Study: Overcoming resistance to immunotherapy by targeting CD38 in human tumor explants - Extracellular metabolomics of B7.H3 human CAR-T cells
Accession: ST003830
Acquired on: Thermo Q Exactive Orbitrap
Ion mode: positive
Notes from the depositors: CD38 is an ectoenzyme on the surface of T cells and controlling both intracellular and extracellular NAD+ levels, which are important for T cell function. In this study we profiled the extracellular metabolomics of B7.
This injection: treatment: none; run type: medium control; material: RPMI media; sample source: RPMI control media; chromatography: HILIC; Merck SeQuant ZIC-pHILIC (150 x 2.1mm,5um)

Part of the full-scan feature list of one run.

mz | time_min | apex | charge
441.146 | 11.07 | 9.9e6 | 1
335.156 | 11.07 | 5.0e6 | 1
128.071 | 11.13 | 4.7e6 | -
130.050 | 11.15 | 7.2e6 | -
146.081 | 11.19 | 5.8e6 | 1
175.144 | 11.21 | 2.3e7 | 1
132.102 | 11.28 | 9.4e6 | -
128.071 | 11.28 | 5.5e6 | -
118.086 | 11.28 | 5.4e6 | -
83.061 | 11.28 | 3.8e6 | -
203.151 | 11.30 | 7.7e7 | 1
233.125 | 11.32 | 2.5e7 | 1
430.100 | 11.46 | 4.4e6 | 1
277.103 | 11.54 | 5.5e6 | 1
177.087 | 11.58 | 8.0e6 | 1
370.074 | 11.58 | 4.6e6 | 1
442.148 | 11.59 | 6.2e6 | 1
304.162 | 11.65 | 4.5e6 | 1
205.155 | 11.71 | 5.5e6 | 1
309.166 | 11.79 | 2.0e7 | 1
123.041 | 12.01 | 4.3e6 | 1
189.160 | 12.16 | 1.1e7 | 1
133.097 | 12.34 | 5.3e6 | -
116.071 | 12.52 | 6.8e7 | 1
133.097 | 12.52 | 6.5e7 | 1
115.087 | 12.52 | 2.0e7 | 1
101.071 | 12.69 | 1.8e7 | -
161.129 | 12.71 | 1.4e7 | -
100.087 | 12.77 | 9.5e6 | 1
101.071 | 12.79 | 2.9e7 | -
161.129 | 12.81 | 2.4e7 | 1
101.071 | 12.93 | 3.3e7 | 1
100.087 | 12.93 | 1.0e7 | -
156.077 | 13.24 | 4.0e6 | -
177.087 | 13.26 | 1.7e7 | 1
129.102 | 13.42 | 6.7e6 | -
262.140 | 13.44 | 3.5e7 | 1
130.086 | 13.52 | 1.8e8 | 1
212.095 | 13.52 | 1.8e7 | -
84.081 | 13.52 | 1.2e7 | 1
